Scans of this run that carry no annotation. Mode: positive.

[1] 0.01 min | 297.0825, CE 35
[[73.047,29] [91.057,21] [209.012,4] [225.043,24] [227.023,4] [229.002,5] [265.020,23] [267.000,75] [281.052,100] [283.031,78]]

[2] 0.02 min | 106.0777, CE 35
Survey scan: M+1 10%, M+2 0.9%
[[65.039,6] [91.054,100] [106.078,8]]

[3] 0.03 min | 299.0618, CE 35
[[75.976,48] [98.444,56] [113.759,54] [178.283,100] [179.993,61] [215.175,57]]

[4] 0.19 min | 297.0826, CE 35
[[73.047,32] [91.057,25] [223.028,4] [225.043,27] [227.023,5] [229.002,4] [265.020,23] [267.000,80] [281.052,100] [283.031,83]]

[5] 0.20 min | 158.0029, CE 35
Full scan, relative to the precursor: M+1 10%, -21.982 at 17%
[[54.947,14] [55.054,5] [60.986,8] [70.942,9] [78.997,63] [97.008,100] [106.992,93] [111.968,47] [112.076,8] [125.003,71]]

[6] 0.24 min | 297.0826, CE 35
[[73.047,23] [91.057,18] [225.043,20] [227.023,3] [229.002,3] [265.020,19] [266.999,58] [281.051,100] [283.031,76] [285.010,2]]

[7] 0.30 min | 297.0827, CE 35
[[73.047,34] [91.057,24] [225.043,27] [227.023,5] [229.002,5] [265.020,23] [267.000,82] [281.052,100] [283.031,85] [285.010,3]]

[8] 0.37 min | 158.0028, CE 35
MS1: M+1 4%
[[54.947,13] [60.986,6] [70.942,7] [78.997,63] [97.007,100] [106.992,87] [111.968,34] [112.076,9] [125.003,65] [129.979,5]]

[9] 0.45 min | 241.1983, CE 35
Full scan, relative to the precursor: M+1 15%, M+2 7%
[[67.054,4] [69.070,4] [75.026,73] [81.070,4] [93.037,100] [95.085,4] [115.057,9] [213.167,5] [225.043,9] [241.199,47]]

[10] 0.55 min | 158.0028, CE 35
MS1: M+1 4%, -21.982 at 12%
[[54.947,9] [60.986,9] [70.942,8] [78.997,58] [88.952,6] [97.008,100] [106.992,83] [111.968,31] [112.076,9] [125.003,66]]

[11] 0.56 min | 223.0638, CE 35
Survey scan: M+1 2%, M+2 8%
[[73.047,11] [91.057,9] [114.948,13] [137.964,11] [155.975,12] [177.957,8] [200.973,11] [208.032,15] [209.012,15] [210.012,100]]

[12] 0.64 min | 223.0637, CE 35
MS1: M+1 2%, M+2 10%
[[73.047,9] [81.070,4] [91.057,6] [93.037,5] [95.086,4] [191.001,8] [192.999,4] [207.032,13] [209.012,100] [211.009,62]]

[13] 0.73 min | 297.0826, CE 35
[[73.047,31] [91.057,25] [209.012,4] [225.043,28] [227.022,6] [229.002,5] [265.020,22] [266.999,88] [281.051,100] [283.031,88]]

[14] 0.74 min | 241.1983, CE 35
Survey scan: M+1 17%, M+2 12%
[[75.026,79] [81.070,5] [93.037,100] [115.057,10] [184.941,5] [200.973,8] [213.167,7] [218.984,12] [225.043,10] [241.199,48]]

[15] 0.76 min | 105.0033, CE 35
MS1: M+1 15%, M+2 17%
[[68.982,12] [86.993,67] [105.003,100]]

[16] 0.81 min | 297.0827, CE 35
[[73.047,26] [91.057,23] [209.012,4] [225.043,23] [227.023,5] [229.002,5] [265.020,21] [267.000,73] [281.052,100] [283.031,77]]

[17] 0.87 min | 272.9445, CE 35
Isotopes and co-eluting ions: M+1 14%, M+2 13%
[[90.977,100] [204.957,13]]

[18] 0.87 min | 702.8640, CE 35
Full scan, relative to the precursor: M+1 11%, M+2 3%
[[90.977,32] [158.964,40] [226.952,100] [294.939,7] [362.927,41] [430.914,31] [498.902,4] [566.889,2]]

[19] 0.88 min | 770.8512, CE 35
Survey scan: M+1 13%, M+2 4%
[[90.977,19] [158.964,37] [226.952,100] [294.940,4] [362.927,40] [430.915,43] [498.902,8] [566.889,4]]

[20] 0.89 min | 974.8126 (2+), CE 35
[[158.964,19] [226.952,100] [294.940,6] [362.927,36] [430.915,41] [498.903,16] [566.890,31] [634.877,20] [702.865,18] [770.853,8]]

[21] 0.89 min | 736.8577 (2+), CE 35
[[158.964,26] [226.952,100] [294.939,5] [362.927,30] [430.914,31] [498.902,10] [566.889,11] [634.877,8] [702.864,11] [770.852,7]]

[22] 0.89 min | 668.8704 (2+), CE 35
[[158.964,31] [226.952,100] [294.939,4] [362.927,29] [430.914,28] [498.902,10] [566.889,12] [634.876,7] [702.864,8] [770.851,3]]

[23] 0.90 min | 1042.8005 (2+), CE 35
[[158.964,20] [226.952,100] [362.927,39] [430.914,38] [498.902,18] [566.889,23] [634.877,23] [702.864,24] [770.852,13] [838.839,7]]

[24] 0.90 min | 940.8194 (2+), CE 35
[[158.964,21] [226.952,100] [362.927,34] [430.915,39] [498.903,15] [566.890,15] [634.878,10] [702.865,12] [770.853,11] [838.840,11]]

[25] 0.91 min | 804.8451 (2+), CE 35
[[158.964,25] [226.952,100] [362.927,32] [430.915,35] [498.903,12] [566.890,11] [634.878,9] [702.865,12] [770.853,10] [838.840,8]]

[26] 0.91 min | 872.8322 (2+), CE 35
[[158.964,25] [226.952,100] [362.927,33] [430.915,39] [498.902,14] [566.890,14] [634.877,9] [702.865,12] [770.852,12] [838.839,10]]

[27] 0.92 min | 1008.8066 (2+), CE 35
[[158.964,20] [226.952,100] [362.927,35] [430.915,41] [498.903,17] [566.890,18] [634.877,13] [702.865,15] [770.853,11] [838.840,11]]

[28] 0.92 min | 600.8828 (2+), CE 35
[[158.964,33] [226.952,100] [227.955,2] [294.939,4] [362.927,25] [430.914,26] [498.902,9] [566.889,9] [634.876,4] [702.864,3]]

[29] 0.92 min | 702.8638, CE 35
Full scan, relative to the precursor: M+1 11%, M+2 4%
[[90.977,35] [158.964,42] [226.952,100] [294.940,8] [362.927,42] [430.914,32] [498.902,4] [566.889,3]]

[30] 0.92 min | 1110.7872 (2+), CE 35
[[158.964,19] [226.952,100] [362.927,41] [430.915,42] [498.902,13] [566.890,23] [634.877,20] [702.865,31] [770.852,21] [838.839,12]]

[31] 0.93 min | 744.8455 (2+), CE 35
[[158.964,26] [200.952,19] [226.952,100] [242.926,51] [362.927,33] [378.901,15] [430.915,36] [446.889,15] [566.890,13] [702.865,14]]

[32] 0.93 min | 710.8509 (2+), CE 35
[[158.964,26] [226.952,100] [242.926,51] [362.927,31] [378.901,13] [430.915,30] [446.889,14] [498.902,11] [566.890,12] [702.865,11]]

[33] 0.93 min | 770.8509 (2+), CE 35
[[158.964,26] [178.284,2] [226.952,100] [294.939,4] [362.927,34] [430.914,44] [498.902,16] [566.889,8] [634.876,3] [702.864,2]]

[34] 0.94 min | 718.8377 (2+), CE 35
[[158.964,14] [174.938,17] [226.952,48] [242.926,100] [310.913,11] [362.927,12] [378.901,45] [430.914,13] [446.888,59] [514.876,8]]

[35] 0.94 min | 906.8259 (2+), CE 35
[[158.964,22] [178.286,15] [226.952,100] [312.859,11] [362.927,34] [430.914,36] [498.902,27] [566.889,21] [634.877,12] [770.711,8]]

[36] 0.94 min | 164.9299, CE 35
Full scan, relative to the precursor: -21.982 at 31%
[[62.982,53] [164.930,100]]

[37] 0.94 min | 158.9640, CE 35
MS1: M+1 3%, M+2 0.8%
[[90.977,100]]

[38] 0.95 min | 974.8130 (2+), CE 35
[[158.964,26] [226.952,100] [312.859,27] [362.927,27] [430.915,31] [566.749,20] [566.890,25] [702.724,18] [770.712,36] [838.699,24]]

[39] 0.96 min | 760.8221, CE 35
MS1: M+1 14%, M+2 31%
[[90.977,29] [158.964,46] [216.923,71] [226.952,100] [244.871,53] [302.830,22] [312.858,32] [352.898,41] [420.885,56] [556.718,26]]

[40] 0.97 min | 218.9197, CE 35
[[80.948,2] [82.945,100] [90.976,21] [159.050,2]]

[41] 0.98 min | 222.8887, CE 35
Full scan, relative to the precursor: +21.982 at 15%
[[62.982,6] [73.047,6] [91.057,5] [96.922,6] [164.930,100] [191.001,3] [207.032,5] [209.012,50] [210.991,2]]

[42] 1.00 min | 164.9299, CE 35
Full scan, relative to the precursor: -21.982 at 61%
[[62.982,55] [164.930,100]]

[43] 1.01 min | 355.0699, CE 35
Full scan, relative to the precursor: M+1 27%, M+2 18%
[[73.047,73] [74.046,14] [74.050,8] [91.057,81] [92.057,16] [92.061,10] [268.979,14] [269.979,30] [285.010,40] [286.011,100]]

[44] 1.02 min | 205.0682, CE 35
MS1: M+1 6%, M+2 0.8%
[[158.963,1] [176.974,1] [186.959,1] [205.069,100]]

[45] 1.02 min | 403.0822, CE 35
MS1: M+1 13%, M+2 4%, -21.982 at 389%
[[104.992,12] [116.992,5] [120.987,22] [131.980,4] [135.003,4] [177.014,36] [267.046,4] [283.070,6] [305.085,16] [403.083,100]]

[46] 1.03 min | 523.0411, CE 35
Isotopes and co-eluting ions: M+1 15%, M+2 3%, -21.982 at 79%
[[104.992,4] [120.987,9] [135.003,2] [177.014,16] [267.046,3] [283.070,2] [305.085,9] [403.083,100] [523.042,35]]

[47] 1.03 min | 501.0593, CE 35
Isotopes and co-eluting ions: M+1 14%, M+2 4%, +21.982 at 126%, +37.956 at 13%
[[104.992,3] [120.987,8] [177.014,14] [267.046,2] [305.085,7] [403.083,100]]

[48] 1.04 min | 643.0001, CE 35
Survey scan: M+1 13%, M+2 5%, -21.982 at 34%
[[104.992,3] [120.987,9] [164.930,11] [177.014,17] [305.085,8] [403.083,100] [523.042,14] [545.024,16] [624.990,4] [643.000,28]]

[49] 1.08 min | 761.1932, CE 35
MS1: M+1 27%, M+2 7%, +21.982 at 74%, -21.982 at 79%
[[120.987,5] [177.014,12] [219.047,4] [267.046,2] [283.070,2] [305.085,8] [381.101,52] [403.083,100]]

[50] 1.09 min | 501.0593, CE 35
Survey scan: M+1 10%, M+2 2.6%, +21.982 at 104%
[[104.992,3] [120.987,8] [177.014,13] [267.046,2] [305.085,7] [403.083,100]]

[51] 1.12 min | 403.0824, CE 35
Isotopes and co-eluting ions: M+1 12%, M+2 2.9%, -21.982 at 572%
[[104.992,11] [116.992,4] [120.987,20] [131.979,4] [135.003,4] [177.014,32] [267.046,5] [283.070,9] [305.085,15] [403.083,100]]

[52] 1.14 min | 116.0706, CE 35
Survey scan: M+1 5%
[[70.065,100] [116.071,18]]

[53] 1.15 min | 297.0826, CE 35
[[59.060,5] [73.047,38] [91.057,26] [225.043,29] [227.023,6] [229.002,5] [265.020,25] [267.000,87] [281.052,100] [283.031,91]]

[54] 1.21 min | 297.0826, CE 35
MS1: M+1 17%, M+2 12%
[[73.047,30] [91.057,23] [209.012,4] [225.043,27] [227.022,6] [229.002,6] [265.020,23] [267.000,81] [281.052,100] [283.031,88]]

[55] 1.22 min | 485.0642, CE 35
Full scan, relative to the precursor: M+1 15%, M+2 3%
[[142.948,4] [185.042,11] [203.053,22] [365.106,100]]

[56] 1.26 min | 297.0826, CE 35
[[73.047,31] [91.057,26] [223.028,3] [225.043,29] [227.023,6] [229.002,5] [265.020,22] [267.000,81] [281.052,100] [283.031,90]]

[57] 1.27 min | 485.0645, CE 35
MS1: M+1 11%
[[142.948,4] [185.042,10] [203.053,23] [365.106,100]]

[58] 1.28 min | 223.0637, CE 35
[[73.047,9] [91.057,9] [155.975,7] [192.001,5] [197.975,4] [205.883,4] [208.032,14] [209.012,17] [210.012,100] [211.991,4]]

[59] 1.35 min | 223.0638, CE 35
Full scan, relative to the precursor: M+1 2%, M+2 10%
[[73.047,10] [74.046,4] [91.057,8] [92.057,4] [114.948,5] [192.001,7] [208.032,13] [209.012,16] [210.012,100] [211.991,6]]

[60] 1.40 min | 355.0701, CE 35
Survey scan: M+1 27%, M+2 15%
[[73.047,76] [74.046,14] [74.050,8] [91.057,88] [92.057,17] [92.061,11] [268.979,15] [269.979,30] [285.010,40] [286.010,100]]

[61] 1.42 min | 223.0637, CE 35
[[73.047,10] [81.070,5] [91.057,12] [109.101,5] [151.025,4] [191.001,6] [192.998,5] [207.032,13] [209.012,100] [211.009,76]]

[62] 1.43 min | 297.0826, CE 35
[[73.047,22] [91.057,25] [225.043,25] [227.022,6] [229.002,4] [265.020,6] [266.999,75] [281.051,19] [283.031,100] [285.010,3]]

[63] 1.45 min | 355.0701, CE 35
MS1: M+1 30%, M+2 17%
[[73.047,68] [74.046,10] [74.050,8] [91.058,97] [92.057,18] [92.061,12] [268.979,15] [269.979,30] [285.010,42] [286.010,100]]

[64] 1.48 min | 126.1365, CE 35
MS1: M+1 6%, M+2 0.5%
[[58.070,6] [60.075,9] [61.092,24] [62.089,100] [65.087,13] [108.044,3] [126.137,34]]

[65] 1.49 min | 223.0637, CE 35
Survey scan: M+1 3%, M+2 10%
[[73.047,12] [91.057,10] [93.054,4] [95.085,6] [105.034,4] [191.001,8] [207.032,9] [209.012,100] [211.009,69] [212.988,5]]

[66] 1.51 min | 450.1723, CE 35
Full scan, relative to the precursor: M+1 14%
[[97.028,38] [126.136,100] [325.044,7]]

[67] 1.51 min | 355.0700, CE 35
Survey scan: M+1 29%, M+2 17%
[[73.047,68] [74.046,12] [74.050,7] [91.057,99] [92.057,20] [92.061,13] [268.979,15] [269.979,30] [285.010,39] [286.010,100]]

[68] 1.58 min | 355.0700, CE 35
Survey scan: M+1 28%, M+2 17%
[[73.047,69] [74.046,13] [74.050,8] [91.057,97] [92.057,18] [92.061,13] [268.979,16] [269.979,33] [285.010,40] [286.010,100]]

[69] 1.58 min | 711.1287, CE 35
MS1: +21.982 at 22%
[[97.028,3] [136.062,100] [152.057,70] [348.071,79] [364.066,23]]

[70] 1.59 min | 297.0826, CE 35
[[73.047,37] [91.057,29] [209.012,5] [225.044,31] [227.023,6] [229.002,6] [265.020,23] [267.000,95] [281.052,98] [283.031,100]]

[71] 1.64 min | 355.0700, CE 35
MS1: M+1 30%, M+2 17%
[[73.047,76] [74.046,15] [74.050,8] [91.057,83] [92.057,18] [92.061,10] [268.979,14] [269.979,29] [285.010,40] [286.010,100]]

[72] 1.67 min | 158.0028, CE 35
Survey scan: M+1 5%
[[54.947,5] [60.986,9] [70.065,5] [70.942,4] [78.997,59] [97.008,100] [106.992,90] [111.968,17] [112.076,7] [125.003,69]]

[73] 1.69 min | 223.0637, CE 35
[[73.047,9] [91.057,9] [95.085,7] [105.033,10] [183.923,5] [191.001,7] [192.998,6] [207.032,11] [209.012,100] [211.009,75]]

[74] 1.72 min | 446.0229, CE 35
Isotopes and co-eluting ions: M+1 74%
[[73.047,12] [91.057,11] [106.001,21] [149.991,21] [151.974,14] [205.981,57] [223.992,100] [360.029,31] [402.034,23] [430.090,10]]

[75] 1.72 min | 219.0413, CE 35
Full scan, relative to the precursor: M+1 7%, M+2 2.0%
[[81.026,1] [88.021,1] [93.973,1] [121.101,1] [142.827,1] [149.143,1] [154.941,1] [173.036,2] [201.031,2] [219.042,100]]

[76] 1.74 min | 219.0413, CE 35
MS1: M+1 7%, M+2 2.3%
[[56.378,54] [59.373,51] [76.342,55] [91.542,55] [102.466,43] [108.689,49] [151.988,58] [154.427,52] [178.283,88] [196.933,100]]

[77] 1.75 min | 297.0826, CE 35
[[73.047,31] [91.057,23] [209.012,4] [225.043,24] [227.022,4] [229.002,5] [265.020,23] [266.999,81] [281.051,100] [283.031,85]]

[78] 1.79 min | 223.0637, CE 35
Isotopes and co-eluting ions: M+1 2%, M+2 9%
[[73.047,9] [91.057,7] [106.001,15] [114.948,7] [149.991,6] [155.975,7] [205.981,7] [208.032,13] [209.012,13] [210.012,100]]

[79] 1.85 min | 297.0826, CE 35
[[73.047,26] [91.057,25] [225.043,25] [227.023,5] [229.002,4] [265.020,12] [266.999,80] [281.051,48] [283.031,100] [285.010,4]]

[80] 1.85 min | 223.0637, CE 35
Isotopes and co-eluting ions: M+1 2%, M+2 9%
[[73.047,10] [74.046,4] [91.057,8] [106.001,5] [114.948,5] [192.001,7] [200.972,4] [208.032,12] [209.012,13] [210.012,100]]

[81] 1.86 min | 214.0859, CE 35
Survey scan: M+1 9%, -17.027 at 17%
[[70.003,29] [131.031,93] [132.037,100] [133.043,48] [141.015,35] [142.021,36] [151.054,69] [160.032,69] [169.933,50] [179.049,37]]

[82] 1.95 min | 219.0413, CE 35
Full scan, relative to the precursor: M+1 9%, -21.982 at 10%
[[93.070,5] [95.049,6] [107.085,6] [121.101,8] [136.931,12] [154.941,14] [172.952,17] [195.943,6] [203.143,16] [219.041,100]]

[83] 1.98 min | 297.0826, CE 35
[[73.047,32] [91.057,23] [209.012,4] [225.044,26] [227.023,5] [229.002,5] [265.020,22] [267.000,79] [281.052,100] [283.031,82]]

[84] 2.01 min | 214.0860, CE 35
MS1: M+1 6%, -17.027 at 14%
[[70.003,24] [131.031,77] [132.037,100] [133.043,34] [141.015,28] [142.021,30] [151.054,40] [160.032,56] [169.933,30] [179.049,16]]

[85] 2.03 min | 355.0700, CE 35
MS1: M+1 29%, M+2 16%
[[73.047,71] [74.046,12] [74.050,7] [91.057,96] [92.057,18] [92.061,12] [268.979,12] [269.979,32] [285.010,38] [286.010,100]]

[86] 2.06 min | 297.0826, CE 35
[[73.047,31] [91.057,23] [209.012,4] [225.044,26] [227.023,5] [229.002,5] [265.020,22] [267.000,79] [281.052,100] [283.031,85]]

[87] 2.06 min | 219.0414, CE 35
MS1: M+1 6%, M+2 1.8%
[[79.054,1] [95.049,2] [121.101,2] [154.942,2] [172.952,3] [185.920,1] [190.963,1] [195.943,2] [203.143,3] [219.042,100]]

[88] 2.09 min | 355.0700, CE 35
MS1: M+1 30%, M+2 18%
[[73.047,68] [74.046,11] [74.050,8] [91.057,95] [92.057,18] [92.061,12] [268.979,16] [269.979,30] [285.010,40] [286.010,100]]

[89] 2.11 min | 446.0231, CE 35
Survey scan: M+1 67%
[[73.047,30] [91.057,23] [106.001,25] [149.045,19] [149.991,26] [205.981,60] [223.992,100] [359.029,16] [360.029,48] [402.033,30]]

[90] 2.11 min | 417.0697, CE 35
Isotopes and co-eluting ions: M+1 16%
[[166.037,56] [211.100,75] [235.067,76] [236.073,66] [237.080,83] [239.029,100] [308.058,63] [326.069,76] [399.060,97] [417.071,59]]

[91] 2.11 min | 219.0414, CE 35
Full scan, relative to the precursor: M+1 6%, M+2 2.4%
[[95.100,1] [105.070,1] [121.101,1] [154.942,1] [172.952,2] [173.036,2] [177.129,1] [190.963,1] [203.143,3] [219.041,100]]

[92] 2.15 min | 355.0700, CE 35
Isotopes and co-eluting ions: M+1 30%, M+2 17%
[[73.047,65] [74.046,12] [74.050,7] [91.057,92] [92.057,17] [92.060,11] [268.979,15] [269.979,32] [285.010,37] [286.010,100]]

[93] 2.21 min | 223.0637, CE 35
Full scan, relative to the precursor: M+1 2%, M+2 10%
[[73.047,8] [91.057,6] [92.057,4] [106.001,4] [192.001,6] [197.975,3] [208.032,11] [209.012,14] [210.012,100] [215.986,3]]

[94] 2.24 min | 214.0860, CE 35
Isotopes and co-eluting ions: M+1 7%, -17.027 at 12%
[[55.934,42] [70.003,33] [113.020,32] [131.031,82] [132.037,100] [133.043,36] [141.015,42] [151.054,46] [160.032,73] [169.933,93]]

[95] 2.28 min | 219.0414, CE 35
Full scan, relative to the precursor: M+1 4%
[[93.070,10] [95.049,13] [107.085,14] [121.101,10] [136.931,14] [145.102,12] [154.942,19] [172.952,27] [203.143,25] [219.042,100]]

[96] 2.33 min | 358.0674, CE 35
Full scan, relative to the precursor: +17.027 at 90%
[[73.047,45] [75.043,12] [91.057,49] [92.057,12] [93.054,12] [271.975,14] [286.010,17] [287.007,25] [288.007,42] [358.068,100]]

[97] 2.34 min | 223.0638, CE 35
[[73.047,12] [91.057,10] [93.054,4] [105.034,4] [151.024,5] [191.001,7] [192.998,4] [207.032,15] [209.012,100] [211.009,81]]

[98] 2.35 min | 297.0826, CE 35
[[73.047,31] [91.057,21] [209.012,4] [225.043,24] [227.023,5] [229.002,5] [265.020,22] [266.999,72] [281.052,100] [283.031,86]]

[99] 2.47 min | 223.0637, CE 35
[[73.047,13] [75.026,4] [75.044,4] [91.057,11] [95.086,4] [151.025,4] [191.001,6] [207.033,14] [209.012,100] [211.009,71]]

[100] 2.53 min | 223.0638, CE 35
[[73.047,14] [75.044,4] [91.057,10] [151.025,4] [191.001,7] [192.998,6] [207.033,11] [209.012,100] [211.009,82] [212.988,5]]

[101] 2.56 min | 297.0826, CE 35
[[73.047,27] [91.057,25] [225.043,26] [227.022,7] [229.002,6] [265.020,11] [266.999,79] [281.051,50] [283.031,100] [285.010,3]]

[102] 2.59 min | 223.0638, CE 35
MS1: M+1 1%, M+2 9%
[[73.047,17] [75.026,6] [91.057,19] [95.085,7] [196.933,5] [207.032,18] [209.012,100] [211.009,66] [214.986,7] [216.983,5]]

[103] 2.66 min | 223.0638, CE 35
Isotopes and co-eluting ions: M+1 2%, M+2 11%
[[73.047,11] [74.046,5] [91.057,9] [92.057,4] [151.024,3] [192.001,7] [200.973,3] [208.033,11] [209.012,13] [210.012,100]]

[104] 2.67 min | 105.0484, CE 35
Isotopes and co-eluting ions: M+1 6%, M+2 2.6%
[[57.030,29] [58.037,31] [76.047,100] [77.053,24] [86.993,8] [94.058,7] [95.049,6] [105.045,7] [105.048,10]]

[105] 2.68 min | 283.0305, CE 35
[[56.965,15] [113.994,14] [132.005,14] [160.000,15] [161.006,16] [177.004,7] [178.010,28] [179.017,100] [197.027,38] [268.979,54]]

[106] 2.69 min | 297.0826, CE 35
[[73.047,21] [91.057,25] [225.043,22] [227.023,5] [229.002,5] [265.020,5] [266.999,70] [281.051,20] [283.031,100] [285.010,3]]

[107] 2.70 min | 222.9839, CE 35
[[73.047,12] [91.057,8] [131.982,4] [151.024,3] [191.001,5] [196.975,3] [204.973,3] [207.032,9] [209.012,100] [222.984,4]]

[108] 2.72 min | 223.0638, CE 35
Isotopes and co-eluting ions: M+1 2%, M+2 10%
[[56.965,10] [73.047,15] [91.057,8] [132.005,11] [178.010,12] [179.017,37] [197.027,14] [207.032,11] [209.012,100] [211.009,76]]

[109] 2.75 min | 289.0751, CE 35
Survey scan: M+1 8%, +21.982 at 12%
[[58.037,24] [155.027,15] [167.023,16] [184.028,43] [185.034,100] [242.064,18] [269.052,23] [270.059,19] [270.976,17] [271.065,27]]

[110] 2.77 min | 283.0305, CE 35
[[56.965,16] [113.994,13] [132.005,13] [160.000,14] [161.006,16] [177.004,9] [178.010,32] [179.017,100] [197.027,41] [268.979,64]]

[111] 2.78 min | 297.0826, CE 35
[[73.047,29] [91.057,22] [225.043,24] [227.023,5] [229.002,5] [248.989,3] [265.020,23] [267.000,78] [281.052,100] [283.031,89]]

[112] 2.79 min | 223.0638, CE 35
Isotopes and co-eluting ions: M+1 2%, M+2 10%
[[73.047,10] [74.046,4] [91.057,9] [92.057,3] [114.948,3] [192.001,5] [197.975,4] [208.033,10] [209.012,12] [210.012,100]]

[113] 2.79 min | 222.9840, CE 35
[[73.047,13] [91.057,8] [151.024,4] [169.035,3] [191.001,5] [196.975,3] [207.032,10] [209.012,100] [210.991,3] [214.986,3]]

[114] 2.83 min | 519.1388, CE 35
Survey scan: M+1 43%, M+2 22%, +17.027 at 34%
[[73.047,14] [91.057,10] [149.045,30] [167.055,26] [281.051,37] [283.031,9] [299.062,100] [344.977,23] [359.029,10] [415.037,21]]

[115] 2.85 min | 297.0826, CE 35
[[73.047,25] [91.057,26] [225.043,25] [227.023,6] [229.002,4] [265.020,9] [267.000,76] [281.052,39] [283.031,100] [285.010,3]]

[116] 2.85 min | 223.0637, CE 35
[[73.047,15] [91.057,9] [151.024,3] [169.035,4] [179.017,3] [191.001,4] [192.998,7] [207.032,11] [209.012,100] [211.009,77]]

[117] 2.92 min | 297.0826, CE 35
[[73.047,29] [91.057,22] [209.012,3] [225.043,25] [227.022,5] [229.002,4] [265.020,23] [266.999,79] [281.051,100] [283.031,84]]

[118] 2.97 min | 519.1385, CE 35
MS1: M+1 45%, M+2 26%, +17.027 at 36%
[[73.047,13] [91.057,11] [149.045,36] [167.055,24] [281.051,31] [283.031,10] [299.062,100] [344.977,25] [359.029,14] [415.037,27]]

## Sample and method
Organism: Homo sapiens
Mass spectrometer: Thermo Orbitrap Fusion Lumos Tribrid
Clinical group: leukemia
Material: pre-infusion CD19 CAR-T cells
Method: reversed-phase positive mode
Sample: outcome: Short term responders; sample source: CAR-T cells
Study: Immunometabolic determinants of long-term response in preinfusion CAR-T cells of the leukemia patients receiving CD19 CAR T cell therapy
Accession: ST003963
